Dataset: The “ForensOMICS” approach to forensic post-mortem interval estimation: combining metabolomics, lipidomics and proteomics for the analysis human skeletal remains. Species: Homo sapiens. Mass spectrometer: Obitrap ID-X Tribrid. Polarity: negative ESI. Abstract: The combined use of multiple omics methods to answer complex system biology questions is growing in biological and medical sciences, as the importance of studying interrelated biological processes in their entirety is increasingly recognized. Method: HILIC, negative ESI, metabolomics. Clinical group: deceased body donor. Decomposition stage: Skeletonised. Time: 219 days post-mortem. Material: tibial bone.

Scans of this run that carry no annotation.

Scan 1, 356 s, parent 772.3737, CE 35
{"mz_values": [100.9329, 115.9200, 155.8514, 158.9745, 159.1829, 443.1223, 462.2841, 594.3806, 726.4771, 749.8488],
 "intensity_values": [39, 13, 10, 50, 10, 13, 71, 100, 68, 17]}

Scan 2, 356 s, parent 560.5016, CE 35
{"mz_values": [95.8816, 104.8510, 112.9850, 128.0984, 295.2263, 335.0528, 420.7118, 524.4692, 543.4777, 560.5024],
 "intensity_values": [12, 17, 100, 12, 33, 12, 12, 22, 18, 42]}

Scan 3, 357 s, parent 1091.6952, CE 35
{"mz_values": [163.0288, 173.0835, 207.2497, 393.4348, 410.8432, 439.4921, 461.5513, 942.2897, 1002.6649, 1046.6896],
 "intensity_values": [13, 14, 15, 16, 15, 16, 17, 20, 40, 100]}

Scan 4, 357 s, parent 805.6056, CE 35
{"mz_values": [130.0862, 168.1131, 186.1229, 350.3410, 425.2754, 502.4354, 520.4456, 550.4561, 627.5175, 759.5999],
 "intensity_values": [5, 7, 4, 4, 6, 28, 30, 14, 58, 100]}

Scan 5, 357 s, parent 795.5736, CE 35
{"mz_values": [97.9480, 122.1152, 122.1210, 144.9073, 186.1248, 502.4362, 520.4456, 527.3093, 759.5969, 795.5698],
 "intensity_values": [6, 5, 7, 7, 9, 47, 48, 10, 100, 89]}

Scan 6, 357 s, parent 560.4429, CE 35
{"mz_values": [111.9182, 112.9849, 118.0720, 134.1020, 165.1037, 199.1171, 295.2260, 560.4424],
 "intensity_values": [11, 100, 12, 12, 11, 15, 33, 13]}

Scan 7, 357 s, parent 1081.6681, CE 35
{"mz_values": [216.8198, 230.8792, 251.8245, 378.3571, 620.8866, 677.3262, 859.8972, 908.6644, 1001.6664, 1045.6906],
 "intensity_values": [5, 5, 5, 5, 6, 7, 6, 8, 34, 100]}

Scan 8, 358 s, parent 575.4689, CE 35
{"mz_values": [90.0351, 122.0914, 181.1242, 194.0376, 204.9830, 338.8584, 376.8468, 575.4689],
 "intensity_values": [5, 7, 5, 6, 6, 5, 6, 100]}

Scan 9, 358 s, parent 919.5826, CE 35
{"mz_values": [100.9330, 115.9201, 158.9746, 167.8950, 219.1115, 287.3293, 375.0412, 805.4297, 831.3134, 879.1675],
 "intensity_values": [77, 49, 100, 21, 30, 33, 25, 26, 28, 28]}

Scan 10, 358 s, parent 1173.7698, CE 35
{"mz_values": [178.1029, 722.5179, 762.9453, 1066.7456, 1093.7675, 1137.7936],
 "intensity_values": [11, 17, 17, 15, 100, 35]}

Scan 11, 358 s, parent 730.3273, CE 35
{"mz_values": [100.9337, 115.9205, 158.9757, 286.7885, 375.2390, 462.2879, 500.2098, 552.3387, 594.3862, 684.4363],
 "intensity_values": [29, 17, 30, 12, 12, 84, 10, 76, 57, 100]}

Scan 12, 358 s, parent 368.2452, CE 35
{"mz_values": [69.9445, 102.0615, 130.0706, 175.1178, 199.0445, 224.0763, 256.8870, 268.0652, 296.0964, 324.0918],
 "intensity_values": [13, 13, 14, 14, 26, 64, 15, 30, 60, 100]}

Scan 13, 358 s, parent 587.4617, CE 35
{"mz_values": [126.9639, 292.1118, 369.9124, 476.9277, 498.7262],
 "intensity_values": [95, 100, 89, 98, 93]}

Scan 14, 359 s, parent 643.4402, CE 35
{"mz_values": [154.9153, 181.0862, 422.9214, 433.2963, 451.3776, 465.2721, 467.9414, 507.3151, 575.4713, 597.3677],
 "intensity_values": [25, 83, 22, 23, 100, 40, 23, 32, 24, 35]}

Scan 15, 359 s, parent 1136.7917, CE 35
{"mz_values": [150.1848, 170.2135, 202.1535, 238.1671, 307.9024, 353.4098, 365.1721, 612.3204, 1092.7655, 1136.7826],
 "intensity_values": [20, 21, 25, 23, 30, 24, 28, 26, 100, 33]}

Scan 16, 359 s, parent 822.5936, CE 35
{"mz_values": [115.9022, 126.9840, 133.0829, 135.0719, 139.0710, 146.1626, 258.0103, 320.0750, 403.9543, 520.3254],
 "intensity_values": [59, 78, 69, 69, 85, 77, 82, 84, 100, 81]}

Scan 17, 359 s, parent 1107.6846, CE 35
{"mz_values": [135.1218, 137.9786, 185.7751, 196.8710, 215.9442, 406.9403, 416.3572, 973.1298, 1027.6920, 1071.7017],
 "intensity_values": [37, 35, 50, 50, 48, 50, 46, 58, 72, 100]}

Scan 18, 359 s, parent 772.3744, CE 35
{"mz_values": [100.9330, 115.9198, 158.9743, 252.2034, 338.3535, 462.2842, 520.5415, 559.0101, 594.3822, 726.4781],
 "intensity_values": [67, 35, 83, 27, 28, 100, 27, 31, 98, 90]}

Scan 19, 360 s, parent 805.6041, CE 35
{"mz_values": [312.2641, 502.4351, 520.4454, 550.4563, 627.5173, 759.5982],
 "intensity_values": [4, 34, 29, 20, 36, 100]}

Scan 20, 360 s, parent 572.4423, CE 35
{"mz_values": [84.0841, 122.0752, 163.9367, 206.8997, 326.8400, 328.2833, 378.8447, 480.2956, 526.3370, 536.4685],
 "intensity_values": [43, 53, 47, 46, 45, 100, 48, 66, 80, 68]}

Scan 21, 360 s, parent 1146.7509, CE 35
{"mz_values": [461.6873, 481.9400, 493.1863, 562.1835, 615.3489, 743.1027, 908.1686, 1066.7487, 1110.7782, 1142.3060],
 "intensity_values": [10, 11, 10, 9, 13, 11, 9, 100, 26, 9]}

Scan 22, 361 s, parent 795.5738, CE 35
{"mz_values": [281.2469, 502.4357, 520.4464, 550.4581, 585.1269, 591.8804, 759.5978, 759.6694, 794.0248, 795.5710],
 "intensity_values": [14, 42, 34, 12, 8, 8, 100, 9, 8, 76]}

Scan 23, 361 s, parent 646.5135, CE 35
{"mz_values": [138.0667, 175.8231, 180.0767, 222.0869, 222.1006, 354.2045, 374.7773, 448.3164, 502.4645, 646.5118],
 "intensity_values": [31, 14, 100, 47, 14, 14, 15, 70, 16, 61]}

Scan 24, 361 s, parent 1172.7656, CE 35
{"mz_values": [173.0535, 191.1748, 204.1311, 224.2551, 359.1647, 373.3833, 988.8632, 1053.1278, 1092.7633, 1136.7892],
 "intensity_values": [11, 11, 12, 12, 14, 19, 15, 17, 100, 39]}

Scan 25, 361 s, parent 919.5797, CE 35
{"mz_values": [100.9329, 115.9199, 158.9743, 267.1940, 310.2114, 314.3786, 323.9078, 513.8559, 605.6870, 741.6055],
 "intensity_values": [87, 50, 100, 43, 36, 36, 34, 36, 34, 57]}

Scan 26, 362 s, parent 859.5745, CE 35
{"mz_values": [112.9848, 136.1581, 160.1472, 420.6501, 445.9484, 536.8436, 615.7217, 644.1348, 859.5773],
 "intensity_values": [100, 19, 24, 29, 30, 27, 31, 34, 59]}

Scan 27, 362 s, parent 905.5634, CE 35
{"mz_values": [100.9330, 118.9147, 130.8453, 158.9745, 235.2492, 360.0521, 366.7085, 550.9260, 563.9437, 641.0894],
 "intensity_values": [76, 16, 22, 100, 25, 23, 27, 31, 29, 28]}

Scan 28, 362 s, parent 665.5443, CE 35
{"mz_values": [91.9528, 106.8942, 131.0818, 172.1142, 191.0892, 271.2255, 367.2946, 393.3104, 561.9767],
 "intensity_values": [20, 23, 34, 22, 24, 22, 79, 100, 25]}

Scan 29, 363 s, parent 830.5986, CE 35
{"mz_values": [112.9849, 210.9657, 271.8003, 354.3474, 420.9689, 530.4560, 558.6237, 704.1890, 746.5852, 785.6068],
 "intensity_values": [96, 28, 30, 32, 32, 34, 30, 37, 100, 45]}

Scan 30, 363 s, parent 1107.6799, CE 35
{"mz_values": [115.8532, 121.8629, 176.1545, 620.9415, 968.4754, 1011.4688, 1028.0610, 1071.7061],
 "intensity_values": [20, 20, 27, 31, 38, 35, 33, 100]}

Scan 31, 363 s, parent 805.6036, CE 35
{"mz_values": [130.0867, 168.1132, 238.9126, 425.2728, 502.4364, 520.4470, 550.4564, 561.3878, 627.5181, 759.6018],
 "intensity_values": [5, 5, 5, 6, 30, 29, 8, 5, 78, 100]}

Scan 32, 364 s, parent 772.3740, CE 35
{"mz_values": [100.9329, 115.9198, 158.9744, 222.8452, 328.9089, 349.0118, 400.7311, 462.2846, 594.3809, 726.4787],
 "intensity_values": [32, 23, 32, 14, 15, 17, 16, 81, 100, 70]}

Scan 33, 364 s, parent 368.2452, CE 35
{"mz_values": [66.9967, 77.9256, 77.9535, 85.1214, 136.8923, 183.0498, 199.0442, 224.0760, 296.0964, 324.0919],
 "intensity_values": [14, 16, 13, 13, 14, 21, 16, 58, 68, 100]}

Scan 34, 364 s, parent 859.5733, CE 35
{"mz_values": [112.9848, 152.9268, 155.8016, 158.9756, 251.2455, 451.8930, 473.9719, 513.2357, 707.3019, 855.9451],
 "intensity_values": [100, 20, 19, 26, 23, 27, 24, 32, 25, 29]}

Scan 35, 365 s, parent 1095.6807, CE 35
{"mz_values": [196.7775, 216.1349, 242.8988, 578.1607, 823.0045, 1015.6832, 1059.7054],
 "intensity_values": [16, 17, 17, 24, 26, 42, 100]}

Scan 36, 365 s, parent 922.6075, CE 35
{"mz_values": [98.9364, 99.8859, 101.0236, 116.1231, 162.8804, 189.8496, 303.8455, 548.6564, 876.6008],
 "intensity_values": [15, 17, 21, 19, 23, 31, 29, 31, 100]}

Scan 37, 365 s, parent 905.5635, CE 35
{"mz_values": [100.9329, 110.1157, 115.9198, 130.0153, 158.9506, 158.9745, 173.9218, 245.1271, 453.3560, 505.8687],
 "intensity_values": [100, 14, 64, 14, 16, 98, 16, 20, 20, 21]}

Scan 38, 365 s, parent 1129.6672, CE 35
{"mz_values": [146.0599, 177.1087, 278.3367, 419.6789, 466.2063, 536.2497, 539.9166, 830.5953, 1049.6677, 1093.6912],
 "intensity_values": [11, 9, 11, 11, 13, 14, 12, 11, 39, 100]}

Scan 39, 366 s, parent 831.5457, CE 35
{"mz_values": [112.9849, 208.7978, 274.0821, 281.2472, 528.4498, 541.8015, 547.0927, 715.6997, 746.5840, 785.6135],
 "intensity_values": [85, 31, 34, 60, 58, 31, 32, 37, 75, 100]}

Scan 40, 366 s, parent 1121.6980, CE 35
{"mz_values": [184.1283, 198.8221, 214.1575, 216.2722, 274.1176, 376.4094, 418.2082, 439.2591, 1041.6946, 1085.7209],
 "intensity_values": [7, 9, 8, 9, 9, 8, 10, 10, 40, 100]}

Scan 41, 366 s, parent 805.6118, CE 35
{"mz_values": [196.1372, 213.2275, 324.3404, 371.4518, 407.7266, 502.4341, 520.4454, 627.5178, 670.9182, 759.6069],
 "intensity_values": [6, 7, 7, 7, 7, 13, 16, 100, 8, 84]}

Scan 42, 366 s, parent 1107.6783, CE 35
{"mz_values": [110.4539, 112.4352, 120.1172, 162.3932, 168.6323, 173.3871, 173.3989, 173.4085, 460.5010, 1071.7010],
 "intensity_values": [4, 4, 5, 5, 5, 6, 24, 100, 7, 27]}

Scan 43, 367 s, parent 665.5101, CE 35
{"mz_values": [152.9948, 175.9874, 181.9809, 256.1154, 340.2590, 597.4037, 665.5106],
 "intensity_values": [9, 7, 6, 8, 6, 12, 100]}

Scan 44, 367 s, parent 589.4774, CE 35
{"mz_values": [112.0465, 112.9849, 136.1551, 146.1522, 182.1512, 192.2393, 248.8991, 248.9591, 316.9473],
 "intensity_values": [24, 100, 23, 20, 21, 22, 31, 49, 37]}

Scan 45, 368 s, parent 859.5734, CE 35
{"mz_values": [112.9848, 242.9356, 287.7586, 314.8358, 337.2170, 351.4029, 425.4118, 487.4163, 526.6792, 697.8728],
 "intensity_values": [100, 70, 94, 73, 81, 82, 81, 75, 76, 81]}

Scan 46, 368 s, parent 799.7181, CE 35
{"mz_values": [124.0535, 137.1374, 145.8101, 160.8467, 227.2001, 291.8929, 401.4146, 467.4448, 566.3431, 745.6696],
 "intensity_values": [8, 8, 8, 8, 68, 13, 11, 100, 10, 11]}

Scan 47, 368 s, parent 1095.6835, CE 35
{"mz_values": [333.0648, 367.7932, 418.2065, 550.2625, 569.6997, 691.3408, 707.0825, 1015.6791, 1059.7056, 1095.6836],
 "intensity_values": [4, 4, 7, 9, 5, 7, 5, 44, 100, 8]}

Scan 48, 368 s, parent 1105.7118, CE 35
{"mz_values": [122.9981, 147.8221, 242.2564, 246.2239, 336.0726, 504.8615, 691.3416, 735.3672, 1015.6784, 1059.7054],
 "intensity_values": [5, 6, 7, 6, 6, 9, 10, 11, 33, 100]}

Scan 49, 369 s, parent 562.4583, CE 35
{"mz_values": [84.5862, 137.6748, 147.2900, 147.2989, 147.3084, 147.3189, 147.3279, 147.3360, 173.4080, 562.4536],
 "intensity_values": [15, 15, 21, 21, 57, 48, 23, 20, 100, 21]}

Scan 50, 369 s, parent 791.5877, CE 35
{"mz_values": [168.1133, 186.1238, 258.1025, 364.3563, 425.8148, 516.4512, 534.4615, 564.4742, 700.7831, 745.5825],
 "intensity_values": [6, 6, 5, 6, 5, 40, 31, 12, 5, 100]}

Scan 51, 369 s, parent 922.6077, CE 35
{"mz_values": [153.1113, 185.2170, 228.9939, 241.0801, 249.9496, 313.3233, 339.9296, 507.8601, 754.1564, 876.6010],
 "intensity_values": [56, 67, 61, 62, 67, 64, 74, 66, 75, 100]}

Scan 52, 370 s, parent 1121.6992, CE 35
{"mz_values": [122.1577, 142.0302, 143.8221, 147.9209, 285.8324, 336.9425, 379.3273, 1041.6949, 1068.3611, 1085.7217],
 "intensity_values": [9, 8, 10, 10, 11, 12, 11, 39, 14, 100]}

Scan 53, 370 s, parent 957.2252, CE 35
{"mz_values": [152.1567, 258.8834, 267.3324, 366.9455, 555.6848, 617.3620, 699.9269, 915.1954, 930.9023, 939.8726],
 "intensity_values": [79, 84, 84, 91, 92, 100, 92, 98, 94, 92]}

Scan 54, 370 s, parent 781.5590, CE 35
{"mz_values": [215.1376, 277.1074, 340.3319, 397.2433, 516.4512, 534.4620, 564.4708, 745.3962, 745.5820, 781.5592],
 "intensity_values": [11, 12, 13, 17, 32, 20, 21, 13, 100, 80]}

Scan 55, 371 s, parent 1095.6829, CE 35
{"mz_values": [258.1224, 282.2675, 376.6840, 405.9553, 418.2086, 553.8098, 735.3696, 760.5615, 1015.6791, 1059.7063],
 "intensity_values": [5, 5, 4, 5, 10, 5, 5, 5, 38, 100]}

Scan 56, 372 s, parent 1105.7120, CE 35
{"mz_values": [123.1250, 159.0668, 167.8677, 214.2200, 257.2211, 433.0293, 847.6361, 1015.6795, 1043.3723, 1059.7059],
 "intensity_values": [9, 10, 11, 11, 13, 13, 15, 35, 15, 100]}

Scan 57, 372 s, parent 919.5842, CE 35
{"mz_values": [100.9329, 115.9199, 158.9745, 162.1846, 171.0170, 412.8849, 571.1284, 811.5238],
 "intensity_values": [86, 34, 100, 25, 26, 28, 29, 28]}

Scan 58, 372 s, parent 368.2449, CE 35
{"mz_values": [63.9454, 127.0783, 199.0447, 211.1097, 224.0756, 228.8470, 268.0665, 271.9179, 296.0971, 324.0916],
 "intensity_values": [15, 13, 23, 17, 40, 14, 18, 14, 38, 100]}

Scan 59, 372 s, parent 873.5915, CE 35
{"mz_values": [112.9848, 128.8951, 131.9073, 206.8756, 342.0921, 372.6611, 446.2272, 506.7857, 691.5609, 769.2959],
 "intensity_values": [100, 19, 20, 25, 30, 28, 26, 34, 29, 30]}

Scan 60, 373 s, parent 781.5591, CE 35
{"mz_values": [208.2515, 273.3354, 284.8123, 400.4609, 403.4736, 516.4510, 532.9730, 534.4634, 745.5812, 781.5611],
 "intensity_values": [22, 23, 23, 26, 28, 48, 24, 32, 100, 67]}

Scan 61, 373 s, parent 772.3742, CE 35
{"mz_values": [100.9330, 115.9200, 158.9745, 202.0811, 332.0344, 337.1809, 462.2844, 508.9181, 594.3807, 726.4774],
 "intensity_values": [25, 16, 50, 11, 12, 13, 71, 12, 100, 48]}

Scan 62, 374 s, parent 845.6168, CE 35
{"mz_values": [100.9328, 104.8788, 122.0472, 158.9739, 180.8761, 224.0771, 330.7311, 437.5211, 517.4558, 760.5997],
 "intensity_values": [17, 13, 12, 15, 15, 14, 15, 15, 18, 100]}

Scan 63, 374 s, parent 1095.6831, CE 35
{"mz_values": [107.9149, 108.0800, 152.0533, 536.2518, 1015.6782, 1059.7053],
 "intensity_values": [5, 5, 8, 10, 29, 100]}

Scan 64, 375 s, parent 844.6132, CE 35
{"mz_values": [158.9746, 290.7688, 355.7842, 406.3080, 411.2585, 503.7846, 516.4514, 534.4617, 564.4717, 759.5974],
 "intensity_values": [8, 5, 5, 5, 8, 5, 24, 22, 16, 100]}

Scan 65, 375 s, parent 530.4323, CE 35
{"mz_values": [76.8925, 84.0085, 113.0820, 275.8697, 502.3339],
 "intensity_values": [24, 100, 25, 26, 26]}

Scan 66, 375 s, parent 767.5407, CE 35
{"mz_values": [381.0550, 442.2609, 480.3077, 490.4362, 499.2889, 508.4471, 523.7343, 643.6722, 705.4937, 733.5824],
 "intensity_values": [15, 18, 16, 27, 16, 44, 16, 15, 25, 100]}

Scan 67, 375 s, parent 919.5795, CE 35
{"mz_values": [100.9330, 115.9203, 116.9199, 158.9745, 159.9746, 218.0098, 304.2785, 311.7653, 527.3854, 536.6625],
 "intensity_values": [67, 23, 33, 100, 25, 28, 24, 25, 27, 28]}

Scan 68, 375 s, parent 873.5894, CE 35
{"mz_values": [112.9849, 185.1453, 193.8670, 308.8723, 415.1099, 466.4451, 486.4124, 665.5664, 759.5984],
 "intensity_values": [100, 5, 6, 5, 5, 5, 6, 6, 14]}

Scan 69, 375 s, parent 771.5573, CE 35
{"mz_values": [216.7992, 332.3586, 379.9358, 400.2403, 448.8801, 508.4469, 614.7907, 733.5840, 735.5898, 771.5593],
 "intensity_values": [37, 39, 38, 41, 37, 50, 37, 79, 45, 100]}

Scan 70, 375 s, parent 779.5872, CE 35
{"mz_values": [168.1130, 411.2584, 490.4355, 508.4453, 538.4562, 733.5814],
 "intensity_values": [4, 6, 25, 22, 9, 100]}

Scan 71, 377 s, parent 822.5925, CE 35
{"mz_values": [158.8004, 191.8534, 204.8991, 207.0499, 226.9350, 240.1643, 338.2119, 624.6213, 760.6041, 777.5351],
 "intensity_values": [42, 44, 44, 47, 41, 56, 57, 48, 100, 67]}

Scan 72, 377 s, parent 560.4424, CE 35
{"mz_values": [109.0001, 112.9848, 132.0310, 325.9191, 335.6591, 424.4840, 446.5482, 484.4886, 524.4653, 560.4449],
 "intensity_values": [12, 100, 12, 13, 13, 12, 13, 13, 32, 24]}

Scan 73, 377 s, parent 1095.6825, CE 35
{"mz_values": [294.8813, 495.5927, 597.8865, 652.9206, 767.3236, 797.8259, 880.5433, 986.7985, 1015.6810, 1059.7047],
 "intensity_values": [55, 64, 59, 60, 68, 56, 58, 61, 88, 100]}

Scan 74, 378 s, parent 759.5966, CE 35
{"mz_values": [112.9849, 166.0220, 211.8554, 226.1163, 307.0240, 467.2128, 516.4497, 534.4626, 691.5361, 759.5980],
 "intensity_values": [48, 43, 45, 53, 54, 59, 62, 98, 87, 100]}

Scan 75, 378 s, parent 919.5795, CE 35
{"mz_values": [100.9329, 115.9200, 158.9745, 733.6029, 792.3067, 843.2864],
 "intensity_values": [79, 61, 100, 4, 4, 4]}

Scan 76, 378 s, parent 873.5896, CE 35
{"mz_values": [112.9848, 759.5968],
 "intensity_values": [100, 17]}

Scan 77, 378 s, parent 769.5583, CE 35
{"mz_values": [186.1239, 291.7958, 338.3409, 411.2594, 490.4351, 508.4457, 538.4573, 705.4942, 733.5818, 769.5579],
 "intensity_values": [5, 5, 7, 7, 34, 43, 14, 10, 100, 86]}

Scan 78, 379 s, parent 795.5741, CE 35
{"mz_values": [130.0862, 168.1128, 411.2586, 516.4505, 534.4611, 564.4716, 759.5966, 795.5735],
 "intensity_values": [4, 7, 8, 36, 35, 12, 100, 75]}

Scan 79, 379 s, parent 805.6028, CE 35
{"mz_values": [168.1134, 516.4509, 517.4540, 534.4615, 535.4647, 565.4746, 760.5995],
 "intensity_values": [4, 9, 20, 8, 20, 11, 100]}

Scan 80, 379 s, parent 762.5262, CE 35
{"mz_values": [183.1086, 272.1787, 298.8208, 363.4307, 365.2913, 546.4874, 579.6413, 716.5588, 726.5497, 762.5255],
 "intensity_values": [7, 7, 8, 7, 7, 12, 8, 10, 91, 100]}

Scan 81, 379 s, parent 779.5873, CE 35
{"mz_values": [168.1129, 338.3401, 411.2594, 490.4352, 508.4455, 538.4559, 733.5815],
 "intensity_values": [5, 6, 6, 31, 31, 15, 100]}

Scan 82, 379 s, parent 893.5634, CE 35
{"mz_values": [100.9328, 115.9199, 122.1571, 122.1622, 158.9743, 169.1101, 340.3468, 342.9397, 501.8904, 602.8143],
 "intensity_values": [43, 48, 15, 22, 100, 16, 18, 20, 19, 16]}

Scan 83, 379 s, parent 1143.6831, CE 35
{"mz_values": [180.8549, 190.8727, 225.2418, 286.1180, 323.3704, 466.2060, 550.2651, 649.1157, 1063.6819, 1107.7061],
 "intensity_values": [8, 6, 8, 6, 7, 10, 8, 7, 25, 100]}

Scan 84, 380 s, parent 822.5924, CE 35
{"mz_values": [242.9077, 254.7925, 408.8971, 409.2460, 494.7052, 516.4510, 534.4632, 661.0034, 759.5974, 822.5926],
 "intensity_values": [13, 14, 17, 17, 18, 21, 19, 19, 41, 100]}

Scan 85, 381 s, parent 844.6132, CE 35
{"mz_values": [100.9331, 115.9199, 412.2584, 445.3530, 452.4062, 535.4619, 625.0587, 675.6030, 760.5999, 778.5215],
 "intensity_values": [9, 11, 11, 12, 13, 19, 13, 12, 100, 11]}

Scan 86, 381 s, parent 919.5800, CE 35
{"mz_values": [100.9329, 115.9199, 158.9745, 214.0803, 271.9482, 393.3374, 418.6564, 485.1579, 495.1086, 741.6101],
 "intensity_values": [60, 39, 100, 4, 5, 5, 5, 5, 5, 11]}

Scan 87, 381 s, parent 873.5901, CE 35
{"mz_values": [92.9347, 98.8649, 112.9848, 121.0335, 155.9236, 335.7113, 412.4168, 759.5980],
 "intensity_values": [4, 5, 100, 6, 7, 9, 9, 23]}

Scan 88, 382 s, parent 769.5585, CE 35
{"mz_values": [168.1130, 338.3382, 411.2592, 490.4356, 508.4456, 538.4578, 705.4947, 733.5822, 733.6583, 769.5581],
 "intensity_values": [7, 7, 7, 27, 33, 8, 11, 100, 9, 58]}

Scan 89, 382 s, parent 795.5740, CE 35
{"mz_values": [130.0864, 168.1131, 186.1238, 411.2584, 433.3769, 516.4509, 534.4609, 564.4716, 759.5964, 795.5734],
 "intensity_values": [5, 6, 6, 8, 5, 41, 43, 12, 100, 68]}

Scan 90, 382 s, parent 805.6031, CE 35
{"mz_values": [168.1131, 411.2586, 516.4504, 517.4537, 534.4619, 535.4641, 565.4747, 628.5200, 760.6008],
 "intensity_values": [4, 4, 9, 25, 8, 22, 8, 11, 100]}

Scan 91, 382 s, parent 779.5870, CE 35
{"mz_values": [130.0863, 168.1131, 490.4352, 508.4457, 538.4565, 733.5816],
 "intensity_values": [4, 5, 29, 31, 13, 100]}

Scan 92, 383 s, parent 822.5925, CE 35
{"mz_values": [174.1696, 213.0612, 236.2054, 323.1996, 408.1820, 543.4656, 600.2637, 759.6011, 786.6187, 822.5912],
 "intensity_values": [25, 27, 25, 34, 34, 36, 33, 34, 45, 100]}

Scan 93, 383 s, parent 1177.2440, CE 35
{"mz_values": [115.9158, 127.1641, 133.9928, 174.0697, 199.7666, 344.0581, 609.4571, 645.4791, 780.0087, 873.2905],
 "intensity_values": [58, 69, 60, 69, 69, 87, 84, 98, 100, 94]}

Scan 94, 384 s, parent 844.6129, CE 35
{"mz_values": [130.9664, 131.9187, 501.4290, 759.5999, 760.6011],
 "intensity_values": [21, 25, 36, 49, 100]}

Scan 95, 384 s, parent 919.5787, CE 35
{"mz_values": [100.9329, 115.9199, 158.9744, 179.8679, 182.8976, 295.8133, 443.2418, 668.7562, 677.8153, 741.6065],
 "intensity_values": [73, 52, 100, 13, 12, 13, 13, 14, 16, 37]}

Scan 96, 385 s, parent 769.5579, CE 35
{"mz_values": [100.9329, 115.9200, 158.9744, 462.2841, 489.3256, 546.4863, 564.4970, 594.3810, 726.4772, 726.5499],
 "intensity_values": [15, 15, 31, 58, 9, 18, 9, 100, 56, 94]}

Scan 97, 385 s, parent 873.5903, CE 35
{"mz_values": [102.9166, 102.9561, 112.9848, 153.0706, 160.8851, 184.8315, 455.8290, 645.5534, 676.6519, 793.9293],
 "intensity_values": [15, 40, 100, 22, 22, 21, 23, 26, 24, 22]}

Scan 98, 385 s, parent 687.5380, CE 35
{"mz_values": [95.9137, 114.8497, 345.8392, 454.3171, 509.3275, 641.4247],
 "intensity_values": [33, 40, 34, 38, 100, 50]}

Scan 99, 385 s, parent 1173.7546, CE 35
{"mz_values": [257.1530, 277.1791, 387.2149, 459.2373, 605.3812, 677.4010, 895.5699, 955.5885, 1117.6924, 1173.7549],
 "intensity_values": [15, 3, 4, 2, 4, 1, 2, 4, 1, 100]}

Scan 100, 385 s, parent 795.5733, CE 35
{"mz_values": [168.1128, 186.1234, 411.2590, 433.3762, 516.4508, 534.4614, 564.4720, 759.5967, 795.5735],
 "intensity_values": [7, 4, 8, 5, 31, 35, 13, 100, 68]}

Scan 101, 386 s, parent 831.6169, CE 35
{"mz_values": [112.9850, 168.1133, 411.2601, 542.4669, 554.5412, 560.4775, 590.4866, 687.5388, 779.3561, 785.6129],
 "intensity_values": [6, 9, 6, 32, 5, 21, 15, 7, 7, 100]}

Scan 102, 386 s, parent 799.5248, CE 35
{"mz_values": [96.9594, 112.9849, 117.8932, 209.8373, 350.1788, 354.9449, 401.9178, 558.9882, 726.8596, 761.5936],
 "intensity_values": [100, 23, 17, 23, 33, 26, 29, 28, 28, 31]}

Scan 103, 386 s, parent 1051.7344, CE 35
{"mz_values": [178.9838, 255.7939, 315.0818, 349.8219, 361.3975, 473.3641, 495.2416, 917.6746, 961.7019, 1005.7224],
 "intensity_values": [18, 21, 24, 22, 20, 22, 44, 69, 100, 28]}

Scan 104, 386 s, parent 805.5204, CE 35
{"mz_values": [130.0863, 168.1129, 186.1232, 411.2583, 516.4505, 534.4608, 564.4709, 627.5169, 645.5542, 759.5975],
 "intensity_values": [4, 6, 4, 6, 31, 32, 16, 30, 18, 100]}

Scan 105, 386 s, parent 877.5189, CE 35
{"mz_values": [146.9599, 174.9550, 215.0892, 267.7015, 390.2971, 566.6938, 609.5041, 686.6813, 699.5579, 831.6516],
 "intensity_values": [75, 100, 31, 31, 30, 35, 46, 38, 86, 67]}

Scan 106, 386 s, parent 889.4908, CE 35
{"mz_values": [94.0168, 120.9607, 186.9292, 262.2044, 292.3504, 293.6776, 687.5383, 821.5119],
 "intensity_values": [32, 41, 100, 64, 54, 61, 97, 81]}

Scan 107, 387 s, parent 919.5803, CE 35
{"mz_values": [100.9328, 115.9202, 158.9744, 329.6998, 457.7110, 622.2650, 629.2784, 631.9449, 698.2993, 741.6052],
 "intensity_values": [69, 42, 55, 37, 37, 42, 43, 38, 39, 100]}

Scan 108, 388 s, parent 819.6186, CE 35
{"mz_values": [130.0864, 168.1125, 517.4536, 518.4568, 535.4641, 536.4684, 542.4669, 566.4767, 775.6188, 785.6136],
 "intensity_values": [7, 7, 17, 19, 17, 25, 10, 9, 100, 15]}

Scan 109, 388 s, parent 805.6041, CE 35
{"mz_values": [168.1133, 516.4515, 517.4547, 534.4608, 535.4649, 565.4758, 627.5197, 628.5211, 646.5601, 760.6036],
 "intensity_values": [8, 8, 20, 9, 24, 9, 9, 46, 10, 100]}

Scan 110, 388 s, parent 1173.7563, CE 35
{"mz_values": [257.1531, 277.1790, 387.2154, 459.2374, 605.3822, 677.4044, 895.5681, 955.5880, 1117.6958, 1173.7551],
 "intensity_values": [19, 4, 3, 3, 4, 2, 2, 4, 2, 100]}

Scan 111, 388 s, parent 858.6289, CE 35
{"mz_values": [210.9158, 364.3551, 425.2729, 430.2195, 516.4516, 534.4616, 564.4721, 621.6267, 773.6125, 794.5496],
 "intensity_values": [5, 7, 5, 5, 37, 29, 11, 5, 100, 6]}

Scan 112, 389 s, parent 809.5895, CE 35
{"mz_values": [130.0863, 168.1130, 186.1233, 425.2743, 433.3776, 516.4509, 534.4611, 564.4717, 773.6124, 809.5892],
 "intensity_values": [8, 8, 6, 8, 7, 49, 45, 17, 100, 78]}

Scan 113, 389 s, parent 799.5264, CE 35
{"mz_values": [96.9594, 124.9312, 183.7840, 188.8082, 195.1573, 206.9919, 266.2937, 538.8254, 570.0061, 799.5200],
 "intensity_values": [100, 28, 32, 37, 36, 36, 34, 42, 40, 40]}

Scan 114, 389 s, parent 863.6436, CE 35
{"mz_values": [174.9657, 237.7299, 259.9671, 410.7054, 452.0992, 516.4509, 518.4866, 534.4622, 740.4310, 773.6126],
 "intensity_values": [7, 8, 8, 10, 8, 27, 10, 32, 10, 100]}

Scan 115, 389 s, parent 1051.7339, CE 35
{"mz_values": [173.0222, 237.1060, 356.7761, 372.4291, 558.1125, 560.9335, 619.8405, 649.8285, 786.8594, 961.7039],
 "intensity_values": [63, 68, 80, 76, 95, 87, 75, 76, 92, 100]}

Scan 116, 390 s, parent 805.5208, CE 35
{"mz_values": [102.9561, 411.2590, 516.4510, 534.4617, 564.4728, 627.5182, 645.5541, 653.0450, 687.5389, 759.6010],
 "intensity_values": [5, 7, 21, 26, 12, 52, 6, 5, 6, 100]}

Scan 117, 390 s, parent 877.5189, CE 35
{"mz_values": [174.9547, 192.0750, 206.8592, 421.7425, 484.9575, 645.3227, 699.5563, 741.6033, 831.6537, 849.4958],
 "intensity_values": [86, 42, 44, 57, 51, 47, 80, 100, 59, 54]}

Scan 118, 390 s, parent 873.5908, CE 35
{"mz_values": [102.9561, 112.9850, 144.9096, 206.9552, 402.8370, 411.2496, 687.5431, 739.8118, 743.4124, 776.5056],
 "intensity_values": [100, 72, 56, 65, 76, 64, 96, 72, 77, 82]}
